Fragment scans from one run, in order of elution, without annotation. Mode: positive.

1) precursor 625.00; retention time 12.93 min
98.962 12
98.984 9
100.076 67
124.087 31
133.086 13
148.086 9
201.047 100
202.050 9
229.142 14
279.094 95
280.097 16
281.053 9
283.264 11
301.076 15
326.342 35
327.346 8
399.310 16
413.326 18
429.318 13
443.335 33
444.339 8
457.349 15
473.346 12
487.360 20
501.377 11
510.345 29
510.843 11
517.369 7
531.386 13
532.357 52
532.859 30
533.362 14
545.404 8
554.369 24
554.873 12
575.413 9

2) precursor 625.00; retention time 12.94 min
98.961 10
98.984 9
100.076 60
124.088 31
133.086 11
148.089 8
201.047 93
202.051 9
229.142 14
279.093 100
280.097 18
281.052 8
283.264 11
301.076 15
326.341 39
327.347 10
399.309 17
413.323 16
429.317 13
443.333 27
444.340 7
457.349 17
473.345 13
487.360 21
488.333 7
501.378 10
510.343 31
510.846 16
511.349 8
531.386 11
532.358 41
532.860 26
533.361 10
554.370 14
554.870 8
619.435 7

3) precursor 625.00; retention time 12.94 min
98.962 8
98.984 8
100.076 58
124.087 29
133.086 11
148.087 9
201.047 89
202.049 9
229.142 14
279.094 100
280.097 17
283.263 11
301.076 16
326.342 39
333.203 7
338.342 7
368.425 7
399.309 15
413.324 17
429.318 12
441.299 7
443.334 28
444.340 8
457.350 15
473.345 11
487.362 17
488.332 9
501.375 9
510.343 30
510.845 15
517.473 10
531.385 13
532.358 25
532.858 13
533.361 7
575.415 8

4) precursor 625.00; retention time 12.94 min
91.055 8
98.962 10
100.076 57
124.087 26
133.086 10
148.087 7
201.047 97
202.050 10
229.143 13
270.280 7
279.094 100
280.097 17
283.264 12
301.075 17
319.224 7
326.342 33
369.298 7
399.307 16
413.323 14
429.319 13
443.334 26
444.339 7
457.350 17
473.346 9
487.360 17
488.329 10
501.378 11
510.344 27
510.845 14
517.371 7
517.471 23
531.389 12
532.359 18
532.861 13
575.413 7
575.509 10

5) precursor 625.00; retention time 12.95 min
98.962 10
98.985 10
100.076 63
124.088 33
133.085 9
148.089 9
201.047 95
202.050 10
229.142 12
270.279 8
279.094 100
280.097 17
283.265 11
301.077 15
326.343 25
352.359 8
399.308 17
413.325 18
429.320 12
443.334 29
457.351 19
473.346 10
479.262 8
487.360 18
488.330 13
488.833 7
501.378 11
510.345 26
510.847 12
517.470 36
518.475 12
531.388 12
532.354 8
575.411 8
575.510 8
619.438 9

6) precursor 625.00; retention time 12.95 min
98.962 11
100.076 67
124.088 32
133.087 11
148.088 10
201.046 99
202.051 9
229.141 12
270.281 10
279.094 100
280.097 17
281.054 8
283.265 14
301.076 17
326.342 17
352.359 8
369.298 8
399.308 18
413.324 15
429.319 13
441.299 8
443.334 32
457.351 20
473.343 11
487.361 19
488.333 16
501.376 14
510.344 22
510.846 8
517.373 8
517.471 53
518.474 14
531.386 15
561.401 8
575.413 9
575.508 10

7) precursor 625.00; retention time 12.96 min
98.962 10
98.985 8
100.076 57
124.087 26
133.086 8
148.087 8
201.046 88
202.052 10
229.141 12
270.278 11
279.094 100
280.097 16
281.051 9
301.076 16
326.343 7
333.203 7
335.219 8
352.357 10
368.428 8
399.309 16
413.323 16
429.319 13
443.334 29
457.349 17
473.342 14
487.361 17
488.333 15
488.833 7
501.379 9
510.346 10
517.372 8
517.470 46
518.475 14
531.385 11
575.412 9
619.431 8

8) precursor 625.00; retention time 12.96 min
98.963 11
98.984 8
100.077 56
124.087 24
133.086 9
148.088 7
201.046 98
202.050 10
229.143 10
270.279 11
279.094 100
280.098 17
281.051 9
283.263 8
301.077 14
352.358 7
361.194 8
368.426 7
399.309 14
413.323 13
429.320 12
441.299 7
443.334 25
457.350 16
473.342 11
487.361 19
488.329 10
495.299 9
501.377 10
517.374 7
517.471 38
518.473 12
531.387 10
545.401 6
575.414 7
619.438 7

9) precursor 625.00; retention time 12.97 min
91.054 8
98.961 10
98.984 10
100.076 62
124.087 28
133.086 10
148.088 8
201.047 88
229.140 10
270.279 7
279.094 100
280.097 17
281.052 11
283.264 11
301.075 14
352.359 8
361.194 13
399.310 14
413.323 16
417.256 9
429.318 12
443.334 30
457.351 15
473.347 8
487.360 18
488.328 10
495.301 16
501.377 11
517.375 7
517.471 31
518.473 11
531.390 11
543.100 7
575.415 9
589.428 7
619.433 10

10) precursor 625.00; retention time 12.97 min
58.029 40
69.034 10
69.994 10
81.071 7
83.060 11
89.059 9
91.055 11
98.962 18
98.983 9
100.076 100
124.087 30
133.088 11
148.087 8
201.047 74
202.051 8
229.142 15
279.095 84
280.098 16
281.051 7
283.262 9
301.076 13
361.194 14
399.310 14
413.324 15
417.255 10
429.320 10
443.335 22
457.354 13
473.345 8
487.364 13
488.331 8
495.304 16
501.376 8
517.474 18
531.388 8
575.422 7

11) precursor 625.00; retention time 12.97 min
98.962 11
98.984 9
100.076 61
124.087 27
133.086 10
148.090 8
201.047 91
202.049 9
229.141 13
279.094 100
280.098 18
281.052 10
283.263 9
301.077 15
333.203 7
355.071 8
361.192 17
399.309 16
413.324 12
417.253 11
429.320 12
443.334 27
457.349 19
466.319 8
473.318 9
473.346 11
479.263 7
487.361 18
495.301 25
501.374 9
517.370 8
517.470 9
531.386 10
545.404 8
575.416 8
619.444 9

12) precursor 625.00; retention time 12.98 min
91.055 7
98.962 10
98.984 7
100.076 64
124.087 25
133.087 12
148.087 7
201.047 98
202.050 10
229.143 12
279.094 100
280.097 15
281.053 10
283.264 8
301.077 16
361.194 20
399.309 16
413.323 15
417.255 13
423.219 7
429.319 14
441.299 6
443.335 28
444.340 6
457.349 18
473.333 20
479.264 7
487.361 19
495.300 22
496.306 7
501.379 12
517.373 8
531.388 12
545.401 6
575.414 10
619.442 6

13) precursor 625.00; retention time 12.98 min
91.055 8
98.962 10
98.985 9
100.076 68
124.087 29
133.087 10
148.087 10
201.047 95
202.050 9
229.141 14
279.094 100
280.097 16
281.050 7
301.076 15
333.203 7
355.072 8
361.193 18
368.425 7
399.308 16
413.324 14
417.256 11
429.318 12
441.301 7
443.335 31
444.340 6
457.349 19
473.313 7
473.344 14
487.362 20
495.300 19
501.377 11
517.371 8
531.387 14
543.103 8
545.405 7
575.412 7

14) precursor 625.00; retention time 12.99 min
91.055 6
98.962 8
98.985 7
100.076 54
124.087 21
133.087 9
148.087 7
173.052 5
201.047 86
202.051 10
229.142 10
279.094 100
280.097 17
283.263 6
301.076 15
335.220 5
355.069 5
361.193 6
368.427 6
369.300 6
399.309 13
413.325 13
417.258 6
423.215 7
429.318 10
441.301 7
443.334 26
444.342 5
457.352 15
473.341 11
487.363 17
495.302 8
517.370 6
531.386 9
543.102 7
575.413 8

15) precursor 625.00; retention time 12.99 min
91.056 6
98.962 10
98.985 8
100.076 58
124.088 28
133.085 8
148.087 9
173.054 5
201.046 89
202.050 9
229.142 13
279.094 100
280.097 16
281.052 6
283.264 6
301.078 16
333.205 5
355.071 7
368.426 7
399.309 15
413.324 15
423.214 5
429.320 12
441.299 6
443.334 23
457.350 16
473.343 10
487.361 16
495.301 5
501.376 9
517.373 6
531.387 11
543.100 11
545.400 5
575.413 8
619.423 5

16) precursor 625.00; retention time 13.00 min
91.055 9
98.962 10
98.984 9
100.076 65
124.087 29
133.086 11
148.088 8
201.047 95
202.050 10
229.141 12
279.094 100
280.098 18
281.053 10
301.075 14
335.220 7
355.071 9
368.427 7
399.309 15
413.325 15
423.215 8
429.319 11
443.335 30
444.338 8
457.349 18
473.344 12
487.361 23
501.377 11
502.426 7
517.372 8
531.389 12
543.101 18
544.102 8
545.406 7
575.413 10
605.421 7
619.430 9

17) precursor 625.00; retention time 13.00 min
91.055 8
98.962 12
98.985 8
100.076 66
124.087 29
133.085 13
148.088 6
201.046 96
202.050 12
229.142 12
279.094 100
280.097 17
281.051 8
301.076 15
335.222 6
355.070 9
368.426 7
399.309 18
413.324 17
423.216 8
429.319 14
443.335 30
457.348 17
473.344 13
479.263 6
487.361 20
501.377 11
502.421 8
517.370 8
531.390 14
543.100 20
544.097 8
545.097 7
545.403 8
561.398 6
575.413 9

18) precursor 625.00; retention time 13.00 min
98.961 12
98.985 10
100.076 61
124.087 28
133.085 12
148.088 9
201.047 91
202.051 9
229.142 13
250.179 12
279.094 100
280.097 19
281.051 8
283.265 7
301.076 14
355.070 9
368.424 7
385.295 6
399.308 16
413.323 13
423.215 7
429.320 13
441.296 7
443.334 26
457.351 19
473.345 10
487.362 20
501.375 11
502.425 10
517.373 7
531.386 13
543.100 18
544.101 7
545.403 7
575.415 9
619.433 7

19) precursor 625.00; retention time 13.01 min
91.055 9
98.961 8
98.984 7
100.076 59
124.087 27
133.087 12
148.087 7
201.046 86
202.050 10
229.141 11
250.178 25
279.093 100
280.097 17
281.052 7
301.076 12
335.219 6
355.069 7
355.284 6
399.306 12
413.323 14
423.215 7
429.318 13
441.299 7
443.333 27
457.350 17
473.343 9
487.361 16
501.377 11
502.424 9
517.372 7
531.388 12
543.099 12
544.101 6
545.403 6
575.414 8
619.437 7

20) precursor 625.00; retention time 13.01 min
98.962 11
98.985 9
100.076 65
124.087 28
133.084 9
148.087 8
201.047 89
202.050 9
229.142 12
250.178 44
279.094 100
280.098 19
281.050 7
301.076 15
333.204 6
352.358 6
355.070 9
369.299 7
399.309 15
413.322 14
423.218 8
429.318 13
441.300 7
443.334 31
444.337 7
457.350 20
473.345 9
487.362 19
501.372 9
502.421 9
517.374 7
531.385 11
543.100 9
545.400 7
575.413 9
619.438 8

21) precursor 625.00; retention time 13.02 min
91.055 8
98.962 8
98.984 9
100.076 62
124.088 28
133.085 12
148.087 8
201.047 96
202.050 10
210.186 9
229.142 13
250.178 61
251.182 8
279.094 100
280.096 15
301.077 14
355.071 9
368.424 7
399.309 15
413.323 12
423.219 9
429.320 12
441.300 9
443.334 28
444.337 6
457.352 19
473.346 9
487.360 16
488.368 6
501.377 10
502.424 6
517.372 7
531.387 12
575.411 8
593.513 7
619.441 7

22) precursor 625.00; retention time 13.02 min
91.054 7
98.962 10
98.984 8
100.076 68
124.086 28
133.085 10
148.086 9
201.047 99
202.051 11
210.185 9
229.142 14
230.143 6
250.178 80
251.182 12
279.093 100
280.097 18
301.076 14
355.070 8
369.298 7
399.306 14
413.323 15
423.214 9
429.319 13
443.333 28
457.349 17
458.356 6
473.347 10
479.261 6
487.359 19
501.378 11
517.366 7
531.388 12
545.406 9
575.415 10
587.514 7
593.510 8

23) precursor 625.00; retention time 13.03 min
91.055 10
95.087 7
98.961 10
98.984 9
100.076 77
124.087 32
133.086 15
148.087 10
201.047 100
202.050 11
210.186 13
229.142 14
250.178 89
251.183 11
279.094 100
280.097 17
301.076 16
319.226 7
333.204 8
355.071 13
369.299 8
399.308 19
413.325 15
429.318 15
443.335 36
457.349 19
473.343 11
487.361 24
501.377 13
531.388 14
545.403 7
550.631 8
575.413 11
589.425 7
593.510 8
619.440 9

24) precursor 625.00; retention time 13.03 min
91.054 7
98.963 12
98.984 8
100.076 60
124.087 27
133.086 13
148.087 8
201.047 92
202.050 11
210.185 7
229.141 14
250.178 61
251.181 9
279.094 100
280.097 17
301.076 14
355.069 8
355.284 6
368.425 7
399.308 18
413.323 12
423.215 7
429.320 12
441.301 7
443.334 28
457.350 17
473.344 10
487.361 21
501.376 9
517.371 9
531.386 9
545.406 7
561.399 6
575.410 8
593.515 6
619.439 6

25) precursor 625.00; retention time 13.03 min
91.054 8
98.962 9
98.984 8
100.076 62
124.087 29
133.085 10
148.087 8
201.047 86
202.050 10
210.187 6
229.142 11
250.178 49
279.094 100
280.098 17
301.076 13
333.202 7
355.070 11
355.283 6
368.427 8
369.301 7
399.310 15
413.324 14
429.317 14
441.301 7
443.335 31
444.338 7
457.349 20
473.346 10
487.360 20
501.375 9
517.374 8
531.390 13
545.402 7
575.415 9
593.510 9
619.438 7

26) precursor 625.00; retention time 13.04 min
91.054 7
98.962 11
98.985 9
100.076 69
124.087 31
133.085 11
148.088 10
201.047 100
202.051 12
229.141 12
250.178 27
279.094 100
280.098 17
301.075 12
333.205 8
355.071 10
355.281 7
368.428 7
369.300 7
399.308 17
413.324 12
423.216 10
429.320 14
441.298 9
443.334 32
444.337 7
457.350 20
473.346 11
479.263 8
487.362 21
501.375 11
517.373 10
531.385 11
561.395 8
575.412 10
593.515 9

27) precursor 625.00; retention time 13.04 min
91.055 5
98.962 7
98.984 7
100.076 55
124.087 23
133.087 10
148.087 8
177.113 6
201.047 85
202.051 9
229.141 10
230.145 5
250.179 11
279.094 100
280.097 21
301.077 16
333.203 6
335.220 5
355.071 7
368.428 6
385.296 6
399.308 13
413.323 11
423.217 8
429.320 9
441.301 7
443.335 23
444.339 6
457.352 15
473.343 8
479.263 6
487.362 17
501.378 8
531.388 10
545.406 6
575.413 6

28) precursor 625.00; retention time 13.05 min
89.061 8
91.054 6
98.961 7
98.985 8
100.076 67
124.088 31
133.086 12
148.088 8
177.113 7
201.047 85
202.051 9
229.143 14
250.180 7
279.093 100
280.098 19
301.076 12
319.225 7
330.280 6
333.206 6
355.071 10
368.425 7
399.309 16
413.325 12
423.216 8
429.319 12
441.297 7
443.333 30
457.350 15
473.347 12
487.360 21
501.378 8
517.370 7
531.386 10
545.408 7
575.414 8
593.514 9

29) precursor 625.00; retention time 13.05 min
91.055 6
98.962 9
98.985 7
100.076 59
124.087 25
133.086 11
148.088 7
201.047 91
202.050 10
229.141 11
279.094 100
280.098 18
301.075 14
333.204 7
355.071 9
355.281 5
368.424 7
385.293 5
399.308 15
413.324 15
423.217 7
429.318 10
441.298 7
443.333 25
457.350 15
473.343 7
479.260 6
487.361 16
501.377 11
517.373 7
531.389 9
545.403 6
575.408 7
593.511 8
601.465 7
619.435 7

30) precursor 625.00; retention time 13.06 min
91.055 8
98.962 10
98.984 9
100.076 69
124.088 28
133.088 13
148.087 8
201.046 92
202.051 12
229.141 13
279.094 100
280.097 17
301.075 13
319.225 6
355.071 8
355.283 7
368.427 7
399.308 17
413.324 14
423.216 8
429.318 13
441.298 7
443.333 29
444.339 6
457.350 18
473.346 13
479.259 6
487.360 18
501.374 9
517.371 7
531.388 11
545.404 6
575.413 9
593.511 10
601.466 14
619.441 7

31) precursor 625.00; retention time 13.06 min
91.054 6
98.962 8
98.984 6
100.076 59
124.087 26
133.086 12
148.088 10
194.154 9
201.046 88
202.050 12
229.142 13
279.094 100
280.097 17
301.076 14
333.204 6
355.071 10
399.310 13
413.323 12
423.216 6
429.319 13
441.296 6
443.332 22
444.340 6
457.350 14
464.447 6
473.343 7
479.263 5
487.361 16
501.378 8
504.438 10
517.370 6
531.388 12
575.413 8
593.511 9
601.467 20
619.443 7

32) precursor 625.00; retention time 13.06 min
98.962 10
98.985 9
100.076 69
124.087 26
133.086 12
148.088 9
194.154 24
201.047 100
202.051 12
229.143 10
279.094 99
280.097 17
301.075 14
335.219 7
355.073 12
368.425 7
399.308 16
413.322 12
423.214 7
429.321 12
441.299 10
443.334 28
457.349 19
464.446 18
473.346 11
487.362 18
501.378 10
504.438 29
505.441 9
531.386 12
545.399 7
557.441 11
575.413 8
593.512 10
601.465 31
602.470 11

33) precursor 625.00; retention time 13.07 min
98.961 8
98.985 9
100.076 71
124.087 29
133.086 14
148.088 10
166.159 14
194.154 53
201.047 97
202.051 12
229.142 14
270.316 10
279.093 100
280.098 16
301.075 13
355.070 10
399.308 16
413.324 16
429.319 12
441.299 11
443.333 32
457.351 20
464.446 35
465.450 10
473.348 12
487.360 20
501.378 12
504.439 77
505.441 19
517.373 10
531.388 13
557.442 18
575.412 9
593.511 10
601.465 46
602.468 15

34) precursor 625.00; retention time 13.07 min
98.962 8
100.076 60
124.087 25
133.085 12
148.087 8
166.159 22
194.154 73
201.046 85
202.053 11
229.141 11
270.316 12
279.094 91
280.098 18
281.052 9
301.075 13
355.070 9
399.309 16
413.324 14
429.318 12
441.298 10
443.333 30
457.351 18
464.446 48
465.450 13
473.345 9
487.361 19
501.377 8
504.439 100
505.442 28
526.423 7
531.387 11
545.404 7
557.438 25
593.511 10
601.465 48
602.468 14

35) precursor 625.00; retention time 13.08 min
98.985 6
100.076 47
124.087 18
133.086 8
166.159 22
194.154 72
195.158 8
201.047 66
202.050 7
229.142 8
270.316 12
279.094 67
280.098 12
281.052 9
301.076 9
399.309 12
413.323 8
429.320 7
443.333 21
457.349 11
464.446 48
465.450 13
473.345 6
482.459 7
487.361 13
504.439 100
505.442 28
513.414 8
526.421 8
531.388 7
543.102 10
557.440 30
558.446 8
593.513 8
601.466 38
602.469 12

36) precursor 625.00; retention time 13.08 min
100.076 37
124.087 15
133.086 8
166.160 19
194.154 67
195.157 7
201.046 49
270.317 11
279.094 47
280.097 9
281.051 11
301.075 6
355.070 6
399.308 9
413.324 7
429.319 7
441.298 6
443.331 19
457.350 11
464.446 47
465.450 15
473.344 7
482.457 7
487.362 10
501.376 6
504.439 100
505.442 30
513.413 14
526.421 6
543.099 14
544.103 8
557.439 31
558.442 10
593.512 8
601.464 31
602.470 9

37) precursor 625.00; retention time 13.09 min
100.076 42
124.087 16
133.086 6
166.159 19
194.154 62
195.158 9
201.047 51
229.142 7
270.315 12
279.093 55
280.097 9
281.051 15
301.076 7
355.069 6
399.307 9
413.323 8
429.320 8
443.333 20
457.349 10
464.446 47
465.448 13
469.387 7
473.346 7
487.361 12
504.439 100
505.443 27
513.412 22
514.416 7
526.421 7
543.100 22
544.100 8
557.439 42
558.443 11
593.512 8
601.464 23
602.467 7

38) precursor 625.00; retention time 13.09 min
100.076 49
124.088 21
133.087 9
166.159 18
194.154 63
195.158 9
201.046 75
223.063 10
229.143 9
270.315 12
279.093 75
280.097 14
281.052 20
301.076 11
399.308 11
413.324 10
429.320 8
441.296 8
443.332 23
457.351 12
464.446 46
465.451 16
469.388 15
487.360 14
504.438 100
505.441 30
513.413 44
514.416 11
531.387 9
543.099 32
544.101 14
545.098 9
557.439 52
558.444 16
593.512 11
601.466 18

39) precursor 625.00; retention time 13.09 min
100.076 67
124.087 25
133.087 14
166.159 19
194.154 62
201.047 99
229.142 13
270.315 13
279.094 100
280.098 18
281.052 30
301.076 14
355.071 12
399.310 18
413.326 13
425.357 12
429.320 13
441.299 12
443.334 29
457.350 19
464.446 41
465.450 12
469.385 36
487.359 17
504.439 95
505.443 24
513.412 77
514.417 19
531.385 11
543.100 41
544.102 19
545.098 12
557.438 61
558.441 17
593.513 16
601.465 19

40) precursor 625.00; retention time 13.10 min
98.984 10
100.076 65
124.088 26
133.085 14
194.154 31
201.047 100
207.034 9
229.142 11
279.094 98
280.097 17
281.052 22
301.076 13
355.071 11
399.307 18
413.325 12
425.360 22
429.321 12
441.298 13
443.336 29
457.350 17
464.447 24
469.387 55
470.390 12
473.347 11
487.361 19
504.439 49
505.442 15
513.413 86
514.417 22
531.388 12
543.100 30
544.101 14
545.099 9
557.439 48
558.443 15
593.513 16

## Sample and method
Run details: run type: blank; method: UPLC T3 column, positive mode, Q-TOF DIA
Study: CoverCrop RootExudates LCMS/MS DIA
MassIVE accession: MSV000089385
